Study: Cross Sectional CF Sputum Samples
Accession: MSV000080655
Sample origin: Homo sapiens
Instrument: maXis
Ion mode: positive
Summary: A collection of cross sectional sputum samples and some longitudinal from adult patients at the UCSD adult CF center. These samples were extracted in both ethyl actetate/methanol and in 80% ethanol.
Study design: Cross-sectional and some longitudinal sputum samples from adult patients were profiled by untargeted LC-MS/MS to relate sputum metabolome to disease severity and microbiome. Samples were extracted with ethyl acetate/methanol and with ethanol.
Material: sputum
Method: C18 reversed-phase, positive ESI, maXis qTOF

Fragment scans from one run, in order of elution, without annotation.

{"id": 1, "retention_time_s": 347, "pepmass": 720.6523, "peak_list": {"159.088": 13, "172.036": 7, "184.066": 8, "201.091": 7, "216.105": 8, "249.161": 8, "310.274": 13, "322.102": 8, "343.680": 8, "361.265": 8, "396.276": 9, "437.193": 100, "565.297": 8, "718.385": 7}}

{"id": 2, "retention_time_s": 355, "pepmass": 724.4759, "peak_list": {"169.094": 18, "185.160": 15, "187.143": 15, "258.168": 15, "300.151": 14, "337.094": 15, "418.135": 18, "437.194": 100, "437.253": 14, "438.196": 43, "559.311": 14, "562.947": 14, "585.511": 21, "641.944": 15}}

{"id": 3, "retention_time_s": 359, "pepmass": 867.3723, "peak_list": {"135.000": 6, "215.133": 6, "249.167": 6, "418.207": 6, "437.195": 15, "453.168": 100, "453.264": 7, "454.174": 16, "455.173": 18, "606.393": 7, "663.078": 6, "680.468": 6, "718.375": 7, "851.425": 6}}

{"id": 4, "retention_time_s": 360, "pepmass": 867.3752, "peak_list": {"156.081": 8, "224.833": 6, "233.062": 6, "295.137": 6, "305.983": 6, "314.142": 6, "373.895": 7, "391.743": 6, "437.193": 14, "438.201": 10, "453.167": 100, "454.166": 29, "455.162": 15, "571.260": 6}}

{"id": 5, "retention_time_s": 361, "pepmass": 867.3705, "peak_list": {"169.086": 4, "255.028": 4, "341.178": 4, "405.238": 4, "437.188": 6, "453.166": 100, "453.249": 4, "454.169": 37, "454.210": 3, "455.166": 21, "455.215": 4, "455.391": 4, "456.541": 4, "569.370": 3}}

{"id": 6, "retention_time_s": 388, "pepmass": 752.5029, "peak_list": {"137.051": 13, "147.113": 19, "200.145": 12, "260.194": 15, "268.225": 18, "337.102": 50, "338.109": 18, "338.298": 64, "339.278": 12, "375.245": 12, "437.192": 100, "438.195": 47, "483.258": 11, "542.326": 14}}

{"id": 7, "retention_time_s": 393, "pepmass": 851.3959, "peak_list": {"122.082": 7, "132.107": 7, "145.932": 6, "151.016": 6, "184.080": 6, "322.968": 6, "435.857": 6, "437.193": 100, "437.293": 7, "438.192": 37, "439.196": 8, "484.276": 6, "543.791": 7, "808.011": 13}}

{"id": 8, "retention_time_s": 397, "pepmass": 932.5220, "peak_list": {"146.981": 3, "184.078": 3, "215.145": 3, "265.868": 3, "338.274": 3, "339.294": 4, "375.129": 3, "459.249": 21, "460.248": 5, "518.320": 100, "519.323": 23, "520.328": 7, "521.318": 3, "757.977": 3}}

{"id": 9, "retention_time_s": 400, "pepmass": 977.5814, "peak_list": {"216.062": 21, "299.133": 20, "313.270": 51, "339.290": 30, "436.280": 34, "437.285": 26, "454.293": 100, "455.299": 45, "496.347": 59, "497.346": 26, "518.330": 24, "519.325": 21, "524.295": 21, "546.277": 24}}

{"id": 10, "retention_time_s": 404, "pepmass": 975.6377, "peak_list": {"104.106": 6, "120.085": 2, "184.072": 8, "292.945": 2, "412.069": 2, "478.322": 2, "479.326": 3, "496.339": 100, "497.341": 46, "498.342": 11, "499.352": 4, "518.322": 6, "522.350": 3, "544.350": 3}}

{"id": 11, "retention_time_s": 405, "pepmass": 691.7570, "peak_list": {"86.099": 18, "117.089": 17, "234.110": 17, "263.168": 20, "382.269": 23, "383.267": 21, "387.214": 20, "485.260": 17, "518.326": 19, "521.300": 17, "544.335": 100, "545.341": 59, "592.307": 24, "618.889": 18}}

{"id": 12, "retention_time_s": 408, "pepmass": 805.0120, "peak_list": {"104.105": 7, "184.075": 7, "339.285": 7, "485.263": 12, "486.263": 6, "522.352": 8, "541.340": 7, "541.817": 4, "544.335": 100, "545.239": 4, "545.339": 36, "546.342": 12, "802.021": 4, "802.490": 8}}

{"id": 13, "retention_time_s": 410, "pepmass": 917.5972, "peak_list": {"86.097": 9, "104.105": 13, "155.011": 10, "339.288": 63, "340.293": 20, "419.260": 12, "438.295": 70, "439.304": 15, "462.298": 30, "480.308": 100, "481.313": 31, "482.258": 16, "482.355": 14, "544.334": 24}}

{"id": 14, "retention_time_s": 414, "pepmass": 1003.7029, "peak_list": {"104.108": 23, "184.075": 12, "480.340": 11, "482.360": 44, "483.360": 13, "502.325": 7, "504.345": 9, "522.353": 100, "523.358": 39, "524.359": 16, "544.333": 33, "545.340": 19, "585.465": 7, "1003.706": 20}}

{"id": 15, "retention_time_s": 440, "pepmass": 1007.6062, "peak_list": {"123.115": 10, "265.142": 10, "341.310": 18, "343.311": 10, "482.322": 31, "482.358": 10, "504.297": 13, "505.307": 14, "524.615": 12, "525.386": 11, "526.289": 100, "527.291": 22, "728.372": 10, "804.292": 10}}

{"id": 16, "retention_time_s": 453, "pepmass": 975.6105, "peak_list": {"167.981": 12, "211.145": 15, "233.023": 12, "238.081": 15, "416.249": 20, "466.327": 26, "508.347": 14, "510.290": 100, "510.383": 24, "511.293": 76, "526.155": 14, "572.363": 18, "578.264": 12, "621.161": 12}}

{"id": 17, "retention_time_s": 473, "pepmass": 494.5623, "peak_list": {"135.004": 12, "140.063": 13, "184.074": 16, "223.006": 14, "298.314": 11, "338.349": 32, "353.994": 12, "360.162": 11, "377.265": 15, "402.063": 11, "413.322": 12, "438.326": 13, "478.326": 11, "494.563": 100}}

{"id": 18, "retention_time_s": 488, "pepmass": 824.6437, "peak_list": {"88.935": 13, "96.100": 16, "120.081": 12, "155.183": 15, "178.178": 13, "183.231": 14, "184.072": 100, "264.256": 13, "292.058": 14, "294.140": 12, "357.078": 15, "358.067": 14, "645.484": 13, "768.493": 12}}

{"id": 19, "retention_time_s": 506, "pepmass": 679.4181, "peak_list": {"184.073": 8, "184.098": 2, "185.074": 3, "219.170": 2, "321.244": 3, "324.186": 3, "349.210": 8, "350.213": 4, "351.219": 3, "434.195": 2, "435.186": 3, "493.399": 2, "609.603": 3, "679.419": 100}}

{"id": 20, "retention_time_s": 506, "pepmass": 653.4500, "peak_list": {"55.029": 3, "107.051": 3, "149.061": 3, "163.116": 6, "267.123": 16, "323.187": 18, "337.104": 9, "344.757": 3, "349.213": 100, "350.213": 27, "351.219": 6, "415.174": 6, "471.241": 11, "527.299": 14}}

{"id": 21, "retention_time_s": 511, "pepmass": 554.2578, "peak_list": {"119.087": 11, "120.092": 11, "123.115": 9, "213.007": 9, "223.128": 9, "242.094": 10, "325.216": 12, "374.879": 10, "419.181": 34, "420.188": 16, "426.056": 11, "434.248": 11, "437.206": 9, "554.261": 100}}

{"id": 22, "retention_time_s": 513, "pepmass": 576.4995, "peak_list": {"88.078": 16, "111.110": 15, "140.068": 14, "184.069": 14, "211.209": 15, "219.176": 32, "220.178": 21, "225.125": 15, "259.175": 15, "298.313": 53, "299.315": 14, "427.313": 14, "529.407": 14, "576.493": 100}}

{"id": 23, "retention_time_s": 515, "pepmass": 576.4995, "peak_list": {"111.047": 17, "135.001": 18, "143.981": 18, "167.007": 16, "188.126": 15, "218.150": 14, "219.175": 14, "298.310": 100, "299.313": 25, "303.172": 14, "343.208": 16, "518.432": 17, "574.490": 15, "576.501": 58}}

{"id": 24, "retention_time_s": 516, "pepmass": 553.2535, "peak_list": {"119.093": 11, "133.085": 12, "140.065": 12, "189.106": 11, "193.118": 15, "220.107": 11, "239.085": 14, "283.318": 12, "292.132": 14, "328.228": 11, "349.133": 13, "393.385": 11, "513.654": 11, "553.251": 100}}

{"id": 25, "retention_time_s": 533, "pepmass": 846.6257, "peak_list": {"117.085": 13, "146.981": 27, "184.073": 100, "663.578": 17, "728.570": 13, "780.552": 28, "783.523": 17, "785.534": 28, "787.557": 32, "788.578": 26, "789.569": 21, "807.979": 20, "834.547": 14, "846.630": 41}}

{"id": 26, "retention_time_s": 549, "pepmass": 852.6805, "peak_list": {"135.002": 10, "146.984": 19, "161.201": 11, "184.073": 100, "206.066": 12, "272.240": 12, "411.215": 11, "562.546": 11, "568.725": 11, "791.570": 19, "794.595": 16, "794.634": 12, "849.665": 15, "850.681": 14}}

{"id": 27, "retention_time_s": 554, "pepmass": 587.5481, "peak_list": {"104.107": 21, "133.064": 13, "134.075": 14, "135.003": 11, "184.882": 13, "186.882": 13, "187.069": 17, "213.169": 15, "299.122": 12, "430.202": 15, "441.315": 14, "465.243": 12, "533.674": 13, "587.545": 100}}

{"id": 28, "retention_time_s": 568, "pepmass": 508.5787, "peak_list": {"168.044": 15, "184.885": 26, "185.899": 13, "188.985": 13, "216.114": 13, "220.115": 13, "242.286": 16, "256.296": 13, "257.309": 11, "284.340": 13, "313.103": 17, "332.839": 17, "393.187": 14, "508.575": 100}}

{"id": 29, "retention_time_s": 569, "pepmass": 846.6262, "peak_list": {"133.103": 13, "143.093": 12, "184.072": 100, "185.075": 27, "390.297": 13, "391.939": 11, "597.480": 12, "780.559": 23, "781.541": 16, "787.600": 12, "788.573": 12, "789.558": 16, "844.646": 14, "846.614": 28}}

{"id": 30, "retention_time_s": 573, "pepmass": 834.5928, "peak_list": {"184.070": 62, "236.233": 24, "252.261": 17, "264.270": 46, "462.462": 26, "474.463": 54, "475.487": 17, "492.475": 100, "493.482": 42, "649.510": 17, "651.523": 20, "768.578": 18, "775.578": 18, "816.573": 21}}

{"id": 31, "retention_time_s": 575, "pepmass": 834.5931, "peak_list": {"146.980": 23, "184.069": 31, "236.236": 54, "264.266": 62, "475.475": 31, "492.478": 100, "493.480": 31, "494.474": 24, "651.526": 25, "652.620": 29, "767.572": 27, "774.558": 31, "775.523": 22, "834.598": 29}}

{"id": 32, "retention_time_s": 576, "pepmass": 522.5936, "peak_list": {"123.113": 11, "160.916": 11, "184.892": 11, "184.917": 11, "221.116": 10, "244.265": 13, "326.266": 14, "329.237": 19, "350.383": 17, "355.266": 11, "444.339": 11, "497.984": 12, "520.582": 23, "522.596": 100}}

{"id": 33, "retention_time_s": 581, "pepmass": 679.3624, "peak_list": {"215.142": 33, "223.053": 41, "271.206": 28, "279.114": 40, "335.174": 52, "453.119": 48, "509.185": 77, "510.185": 30, "565.251": 51, "566.247": 28, "621.310": 74, "622.315": 27, "623.323": 26, "643.292": 100}}

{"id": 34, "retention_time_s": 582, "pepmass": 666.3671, "peak_list": {"215.142": 12, "223.050": 11, "241.195": 12, "271.204": 9, "279.110": 19, "321.026": 8, "335.180": 12, "433.153": 13, "509.185": 35, "565.247": 14, "566.247": 10, "621.311": 100, "622.314": 22, "623.317": 22}}

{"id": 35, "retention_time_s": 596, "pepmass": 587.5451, "peak_list": {"123.090": 15, "172.993": 13, "173.080": 12, "176.061": 14, "184.921": 13, "233.019": 12, "261.047": 13, "262.858": 12, "273.145": 15, "461.339": 17, "466.224": 15, "546.427": 13, "585.451": 13, "587.544": 100}}

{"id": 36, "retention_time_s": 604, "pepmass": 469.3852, "peak_list": {"130.141": 19, "167.048": 13, "191.104": 11, "194.095": 11, "204.179": 11, "237.107": 14, "242.248": 14, "256.141": 15, "259.957": 11, "355.147": 13, "429.197": 14, "466.543": 19, "467.518": 18, "469.386": 100}}

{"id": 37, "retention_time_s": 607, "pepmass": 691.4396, "peak_list": {"86.095": 16, "184.889": 33, "250.953": 17, "251.088": 25, "269.103": 44, "300.282": 19, "325.166": 18, "352.358": 17, "396.906": 20, "462.003": 17, "465.453": 20, "688.472": 20, "689.429": 17, "691.432": 100}}

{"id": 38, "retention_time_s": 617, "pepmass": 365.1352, "peak_list": {"82.945": 72, "107.967": 87, "118.023": 67, "119.049": 100, "154.197": 80, "162.053": 65, "164.117": 93, "174.052": 99, "184.072": 71, "185.109": 85, "199.109": 84, "200.084": 88, "281.802": 81, "342.403": 72}}

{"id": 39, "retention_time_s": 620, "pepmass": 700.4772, "peak_list": {"173.096": 12, "182.825": 13, "184.072": 100, "184.105": 12, "257.134": 13, "318.899": 12, "320.145": 20, "337.277": 17, "342.767": 12, "378.882": 14, "528.340": 13, "528.402": 12, "640.449": 20, "700.481": 58}}

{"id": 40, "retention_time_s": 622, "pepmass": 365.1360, "peak_list": {"104.009": 68, "135.009": 46, "155.914": 47, "186.890": 53, "189.804": 68, "280.139": 53, "283.131": 68, "284.291": 64, "320.965": 70, "330.945": 51, "362.361": 49, "363.200": 69, "363.277": 100, "365.140": 49}}

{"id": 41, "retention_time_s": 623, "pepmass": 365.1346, "peak_list": {"89.059": 80, "90.982": 88, "101.056": 70, "103.009": 62, "162.052": 65, "184.886": 63, "191.101": 57, "229.004": 71, "235.097": 80, "237.155": 100, "239.002": 64, "278.119": 69, "363.277": 53, "363.349": 58}}

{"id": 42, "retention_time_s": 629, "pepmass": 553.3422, "peak_list": {"90.975": 11, "120.005": 10, "200.908": 10, "219.138": 12, "295.093": 9, "349.175": 10, "385.148": 10, "441.214": 13, "442.237": 11, "497.278": 100, "498.242": 10, "498.285": 39, "550.626": 38, "551.636": 17}}

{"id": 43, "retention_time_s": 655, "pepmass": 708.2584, "peak_list": {"133.086": 15, "184.071": 16, "324.055": 16, "435.107": 16, "651.196": 17, "667.233": 100, "667.485": 16, "668.237": 42, "669.233": 64, "670.229": 52, "685.247": 28, "686.235": 18, "688.247": 20, "708.266": 26}}

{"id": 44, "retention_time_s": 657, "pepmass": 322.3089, "peak_list": {"47.973": 9, "97.048": 12, "110.061": 13, "129.065": 9, "135.080": 10, "151.111": 9, "190.102": 7, "209.122": 8, "226.107": 9, "238.127": 8, "278.112": 7, "279.137": 9, "320.163": 10, "322.305": 100}}

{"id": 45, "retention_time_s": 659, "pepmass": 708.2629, "peak_list": {"175.092": 14, "175.131": 14, "358.981": 20, "386.104": 14, "423.843": 14, "502.697": 18, "634.670": 14, "665.441": 15, "667.238": 100, "668.247": 17, "669.228": 79, "670.233": 24, "685.239": 23, "708.261": 35}}

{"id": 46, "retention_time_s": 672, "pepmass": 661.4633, "peak_list": {"162.050": 24, "189.100": 15, "197.085": 23, "225.074": 64, "226.079": 26, "278.922": 15, "490.340": 20, "549.334": 25, "550.327": 17, "601.439": 34, "602.448": 15, "658.505": 18, "659.500": 21, "661.461": 100}}

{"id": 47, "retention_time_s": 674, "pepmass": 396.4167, "peak_list": {"124.087": 16, "158.969": 13, "162.057": 13, "163.000": 13, "172.158": 13, "195.124": 24, "214.212": 13, "242.844": 18, "252.883": 13, "267.140": 13, "314.223": 12, "339.205": 13, "368.399": 13, "396.422": 100}}

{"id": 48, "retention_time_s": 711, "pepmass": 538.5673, "peak_list": {"90.979": 14, "135.006": 13, "189.024": 14, "213.181": 13, "216.927": 15, "249.007": 14, "254.054": 14, "281.267": 13, "282.279": 34, "284.290": 15, "299.310": 14, "357.887": 15, "525.325": 14, "536.580": 100}}

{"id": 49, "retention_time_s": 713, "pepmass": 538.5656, "peak_list": {"141.162": 11, "168.041": 13, "182.148": 12, "223.895": 13, "252.268": 12, "256.930": 14, "269.263": 13, "270.321": 12, "281.291": 13, "282.278": 41, "282.317": 15, "285.300": 14, "293.177": 15, "536.575": 100}}

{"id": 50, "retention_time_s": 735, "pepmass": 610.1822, "peak_list": {"149.048": 18, "167.053": 21, "221.083": 16, "239.093": 76, "268.980": 22, "285.010": 38, "286.007": 16, "299.060": 52, "300.063": 24, "355.070": 100, "356.067": 40, "357.067": 22, "418.994": 20, "419.995": 16}}

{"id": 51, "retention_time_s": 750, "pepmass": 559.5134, "peak_list": {"149.090": 10, "158.963": 18, "160.036": 11, "163.000": 10, "184.894": 10, "218.920": 13, "226.952": 30, "229.955": 10, "253.943": 12, "284.960": 10, "290.930": 11, "316.223": 11, "477.412": 10, "559.514": 100}}

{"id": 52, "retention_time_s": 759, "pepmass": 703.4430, "peak_list": {"158.962": 16, "203.918": 14, "216.926": 16, "218.918": 15, "229.137": 14, "350.160": 15, "364.882": 15, "495.268": 69, "551.326": 51, "607.392": 56, "663.449": 65, "685.436": 100, "686.437": 53, "701.413": 21}}

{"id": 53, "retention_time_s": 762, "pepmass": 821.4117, "peak_list": {"130.084": 10, "156.113": 12, "156.132": 11, "160.088": 16, "162.104": 19, "163.104": 25, "189.068": 13, "226.953": 16, "421.862": 13, "685.435": 100, "686.439": 53, "686.637": 11, "687.439": 25, "819.596": 16}}
